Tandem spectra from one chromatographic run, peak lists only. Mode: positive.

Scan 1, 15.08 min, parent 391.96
strong (>30%): 149.03 278.70 166.73
medium (5-30%): 260.40
weak (<5%): 150.04 162.98 165.86 259.62

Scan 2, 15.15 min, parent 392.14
strong (>30%): 149.00 278.68 166.78
medium (5-30%): 260.41
weak (<5%): 180.70 149.87 162.92 148.39 166.16 279.80 167.77

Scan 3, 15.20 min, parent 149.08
strong (>30%): 116.53 134.64
medium (5-30%): 72.99 129.95

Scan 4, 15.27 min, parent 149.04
strong (>30%): 116.68 134.45
medium (5-30%): 106.88 104.97 132.22
weak (<5%): 129.40 92.76 114.33 115.73 102.74 101.85

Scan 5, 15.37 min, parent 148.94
strong (>30%): 116.65
medium (5-30%): 134.47 129.88 115.61 72.72 84.78 148.56
weak (<5%): 120.87

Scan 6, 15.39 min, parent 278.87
strong (>30%): 166.76 148.92 204.63 278.82
medium (5-30%): 175.57 260.12 130.93 221.63 194.45 163.23 247.02
weak (<5%): 189.20

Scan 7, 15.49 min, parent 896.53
strong (>30%): 851.29 568.85
medium (5-30%): 839.93 384.62 449.97 765.25 521.08 448.17 724.82
weak (<5%): 505.01

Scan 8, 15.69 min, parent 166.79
strong (>30%): 148.93 119.87
medium (5-30%): 134.31 74.68 105.05
weak (<5%): 162.87 147.49 152.53 162.02 140.84 115.91

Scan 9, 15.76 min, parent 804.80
strong (>30%): 414.05 413.05
medium (5-30%): 690.23 563.00 666.92
weak (<5%): 725.22 779.51 536.44 382.59 774.83

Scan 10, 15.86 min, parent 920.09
strong (>30%): 822.93 788.05 790.15 902.19 792.41 546.35 808.32 563.66 468.22
medium (5-30%): 502.14 873.24 744.24 892.73 846.53 890.42 720.10 920.37 874.80

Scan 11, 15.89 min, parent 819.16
strong (>30%): 687.90 758.69 603.39 356.25
medium (5-30%): 577.56 704.70 444.08 799.89 773.36 507.24 520.90 751.60 772.60 801.33 563.05 655.39
weak (<5%): 375.25

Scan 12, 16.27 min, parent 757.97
strong (>30%): 298.50 502.61 588.11 358.25 372.38 646.34 281.13
medium (5-30%): 428.80 266.95 594.23 312.25 541.58 344.34 757.64 324.90 534.62 503.73 326.96

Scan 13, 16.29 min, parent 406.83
strong (>30%): 149.11 391.89
medium (5-30%): 366.15 361.55 278.69 388.22 300.77 343.80 280.85 366.84
weak (<5%): 356.66 166.65 326.50

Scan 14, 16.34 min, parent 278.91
strong (>30%): 166.77 148.95 204.48
medium (5-30%): 230.82 222.88 180.59 163.26 243.26 124.17 214.10
weak (<5%): 199.13 246.44 260.52

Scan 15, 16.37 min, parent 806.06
strong (>30%): 414.02 413.10 415.08
medium (5-30%): 749.82 692.89 786.42 745.62 703.56 500.98 609.71 664.01 353.97 302.60
weak (<5%): 758.83 741.13 759.56 602.89

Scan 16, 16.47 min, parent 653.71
strong (>30%): 653.35
medium (5-30%): 387.41 512.15 515.63 237.53 559.91 427.19 607.25 636.05 443.20
weak (<5%): 426.42

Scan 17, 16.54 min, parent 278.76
strong (>30%): 149.02 166.52 222.95 204.38
medium (5-30%): 252.06 264.72 205.04 200.85 120.01 276.51 190.99 112.58

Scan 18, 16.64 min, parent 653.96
strong (>30%): 634.91 353.59 540.92 626.94
medium (5-30%): 222.14 584.02 207.60 493.55 554.90

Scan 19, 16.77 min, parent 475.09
strong (>30%): 352.36 334.61 366.25 380.45 348.43 394.57 362.81
medium (5-30%): 351.50 379.73 365.45 316.98 393.85 222.49 364.53 474.83 376.88 363.64
weak (<5%): 450.17

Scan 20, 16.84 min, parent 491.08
strong (>30%): 266.53 378.84
medium (5-30%): 248.81 394.00 352.67 378.09 410.36 222.20 433.93 244.67 389.04 335.51 376.81 280.81 471.96 408.88
weak (<5%): 404.37 400.86

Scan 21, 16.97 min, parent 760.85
strong (>30%): 298.54 504.82 300.88 430.74 358.69 280.89 299.60 502.78 354.90 265.20 503.97 429.90
medium (5-30%): 360.57 361.63 268.71 267.78 374.66 313.62

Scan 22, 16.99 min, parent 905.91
strong (>30%): 428.85 354.77
medium (5-30%): 358.40 298.71 414.70 460.39 325.01 469.56 280.76 284.59 312.81 340.88 736.43 376.50 576.82 869.53
weak (<5%): 545.92 749.46

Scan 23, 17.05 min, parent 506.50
strong (>30%): 489.24 449.53 411.30 401.82 452.23 318.00 365.50 348.95
medium (5-30%): 341.16 475.48 337.77 301.17 439.30 164.90 321.72 463.90 382.66 469.76

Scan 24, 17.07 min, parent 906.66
strong (>30%): 428.75 358.63 354.84
medium (5-30%): 415.08 340.80 325.08 502.91 298.68 359.65 429.88 356.62 386.26 342.28 358.00 446.31 284.76
weak (<5%): 532.80 418.82

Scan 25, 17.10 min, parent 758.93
strong (>30%): 298.46 502.82 428.83 358.39 414.89
medium (5-30%): 281.04 266.85 312.43 299.71 325.21 282.59 294.84 354.76 284.76 372.43 604.92 296.95 460.29

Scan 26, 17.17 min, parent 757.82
strong (>30%): 298.49 502.72 661.04
medium (5-30%): 428.86 312.47 549.54 340.93 297.31 269.24 697.63 324.97 358.46 645.31 280.92 327.29 727.21 554.20 492.28

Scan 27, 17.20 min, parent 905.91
strong (>30%): 428.78 358.47
medium (5-30%): 354.88 340.81 284.70 298.58 268.97 837.10 375.58 852.34 514.96 868.35 888.48 341.58
weak (<5%): 502.81 342.39 884.43 315.81

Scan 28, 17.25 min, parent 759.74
strong (>30%): 298.46 429.83 503.74 502.76 359.63 297.00 299.21 358.47 280.93
medium (5-30%): 678.07 266.90 414.64 344.31 281.94 312.62 415.85 268.70 313.62

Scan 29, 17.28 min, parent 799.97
strong (>30%): 588.19 731.15 775.93 781.98
medium (5-30%): 763.92 772.89 784.62 658.93 469.38 609.18

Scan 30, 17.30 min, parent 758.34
strong (>30%): 298.52 502.75 428.78
medium (5-30%): 358.54 281.08 344.53 297.64 414.98 312.51 354.76 282.59 357.93 284.84 264.89 356.41 386.71 580.91
weak (<5%): 266.49

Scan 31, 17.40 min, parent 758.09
strong (>30%): 298.49 502.81 428.84 358.65
medium (5-30%): 280.91 282.69 414.75 312.66 266.88 264.99 372.81
weak (<5%): 249.09 728.09 702.26 340.68 354.77 443.03 325.17

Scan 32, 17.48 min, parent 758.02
strong (>30%): 298.45 502.74
medium (5-30%): 428.81 280.85 358.02 414.63 267.05 355.83 372.72 341.02 400.63 370.52 645.18 354.87 252.82 643.78 445.38
weak (<5%): 358.62

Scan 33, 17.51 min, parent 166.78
strong (>30%): 148.92
medium (5-30%): 120.01 134.72 139.15
weak (<5%): 152.22 111.03 131.77

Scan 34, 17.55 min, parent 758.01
strong (>30%): 298.40 502.77 280.87 428.80 358.54 324.88
medium (5-30%): 354.96 266.84 460.45 414.73 554.43 282.05 737.21 344.33 312.29 375.86 418.61 342.12

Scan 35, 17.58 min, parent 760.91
strong (>30%): 298.47 299.61 300.54 503.74 282.73 504.73
medium (5-30%): 280.99 428.72 324.86 360.53 430.77 313.56 358.44 416.82 284.61 359.44 356.29 429.91

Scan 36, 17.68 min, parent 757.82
strong (>30%): 298.34 312.67
medium (5-30%): 428.82 266.79 358.19 344.63 280.79 502.61 295.72 676.64 446.19 284.71 294.53 757.91 460.61 710.86 281.88 342.45

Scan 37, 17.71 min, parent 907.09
strong (>30%): 428.89 358.60 354.84 429.82
medium (5-30%): 372.45 356.04 342.22 298.60 324.95 387.68 460.31 284.40 428.25 359.45 267.11 357.71 325.73 502.07

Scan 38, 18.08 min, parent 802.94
strong (>30%): 769.61 731.69 352.02 502.76 801.29
medium (5-30%): 571.60 704.18 781.57 392.65 429.63 689.97 575.15 657.59
weak (<5%): 403.65

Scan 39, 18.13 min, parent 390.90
strong (>30%): 148.99 278.68 166.73
medium (5-30%): 260.50
weak (<5%): 112.63 180.63 259.48

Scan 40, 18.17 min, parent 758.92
strong (>30%): 298.54 428.82 502.80 358.59
medium (5-30%): 280.90 312.57 266.79 282.62 297.50 354.84 342.41 359.59 460.21 344.42 414.76 372.63 296.37 357.80

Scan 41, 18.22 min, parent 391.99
strong (>30%): 148.97 278.68 166.74
medium (5-30%): 260.51 259.80 180.84
weak (<5%): 149.89 163.00 112.37 166.01 112.97 279.67

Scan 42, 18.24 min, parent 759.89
strong (>30%): 298.45 503.77 429.83 299.47 359.47 280.85
medium (5-30%): 282.13 266.82 312.71 502.84 428.79 358.39 354.73 373.51 300.70 430.83 296.66 283.55

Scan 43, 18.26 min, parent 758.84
strong (>30%): 298.53 502.72 428.88 358.49
medium (5-30%): 280.95 312.59 414.85 297.85 282.68 296.60 266.90 460.02 299.50 504.00 344.68 428.04
weak (<5%): 325.05 359.54

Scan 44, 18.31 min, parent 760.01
strong (>30%): 298.64 299.63 429.90 297.95 428.98 503.84 502.80 358.69
medium (5-30%): 282.05 281.10 359.52 282.77 300.61 312.87 296.82 430.84 266.85 355.03

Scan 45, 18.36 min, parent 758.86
strong (>30%): 298.50 502.78
medium (5-30%): 280.92 428.81 358.11 312.62 266.90 414.86 282.51 358.73 372.61 354.95 279.63 284.53
weak (<5%): 325.02 296.80 341.24 297.64

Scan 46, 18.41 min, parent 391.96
strong (>30%): 148.99 278.75 166.75
medium (5-30%): 260.46 180.71
weak (<5%): 259.50 277.83 112.59 149.93

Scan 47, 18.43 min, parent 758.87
strong (>30%): 298.55 502.80 428.83 358.43 280.98
medium (5-30%): 414.81 312.62 297.83 299.59 344.64 372.59 284.61 313.40 266.81 354.87 386.70 503.73 282.74

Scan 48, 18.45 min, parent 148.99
strong (>30%): 116.64 134.57
medium (5-30%): 129.85 131.04 101.69 72.46 83.76 84.84 104.73
weak (<5%): 129.12 102.33

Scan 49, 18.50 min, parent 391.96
strong (>30%): 148.98 278.74 166.76
medium (5-30%): 260.47
weak (<5%): 150.09 279.77 112.68 180.71 277.96 166.04

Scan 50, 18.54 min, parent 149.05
strong (>30%): 116.61
medium (5-30%): 134.52 129.63 148.74 113.85 106.79 104.85
weak (<5%): 131.08

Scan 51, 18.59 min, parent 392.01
strong (>30%): 149.00 278.71 166.76
medium (5-30%): 260.57
weak (<5%): 259.56 279.77 162.91 150.11 112.67 180.69

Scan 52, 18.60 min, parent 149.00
strong (>30%): 116.65
medium (5-30%): 116.04 134.50 131.69 72.80 101.65
weak (<5%): 129.85 81.09 115.20

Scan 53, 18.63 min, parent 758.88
strong (>30%): 298.55 502.75 358.54
medium (5-30%): 281.01 428.75 312.60 414.80 282.67 266.82 344.49 299.48 284.47 503.87 354.93
weak (<5%): 372.13 342.27 429.95 325.02

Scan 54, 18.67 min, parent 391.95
strong (>30%): 149.01 278.72 166.73
medium (5-30%): 260.34 180.66
weak (<5%): 277.64 163.02 112.48 149.99 279.80

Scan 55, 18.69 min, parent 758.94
strong (>30%): 298.52 358.49 502.79 428.78
medium (5-30%): 280.92 312.56 414.76 503.75 282.35 266.92 429.77 342.58 344.49 297.29 326.96 299.56 325.10
weak (<5%): 354.95

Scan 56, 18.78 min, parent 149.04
strong (>30%): 116.63 134.61 129.71
medium (5-30%): 101.76 115.85 85.10 72.88 132.89 120.84
weak (<5%): 104.76

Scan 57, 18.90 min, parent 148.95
strong (>30%): 116.59 134.43
medium (5-30%): 115.94 101.56 84.96 132.94 149.34 104.73 92.74
weak (<5%): 129.83 56.79

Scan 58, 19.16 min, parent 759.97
strong (>30%): 298.64 503.76 299.59 429.76 428.76 358.55 280.87 297.91
medium (5-30%): 266.81 359.51 296.80 415.82 300.61 502.73 282.06 312.49 313.53 504.87

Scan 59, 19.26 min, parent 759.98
strong (>30%): 298.61 299.60 502.88
medium (5-30%): 280.88 428.93 503.85 297.93 358.82 429.87 313.59 345.53 282.12 415.79 300.54 359.63 312.73 357.97 414.79

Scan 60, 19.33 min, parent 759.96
strong (>30%): 298.73 299.71 503.82 280.98 358.42 502.86 282.34 429.83
medium (5-30%): 298.06 266.89 428.81 415.72 359.56 504.83 283.32 312.60 354.93 313.66

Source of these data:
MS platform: LCQ Advantage
Treatment: taurolithocholic acid (TLCA)
Run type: medium control
Data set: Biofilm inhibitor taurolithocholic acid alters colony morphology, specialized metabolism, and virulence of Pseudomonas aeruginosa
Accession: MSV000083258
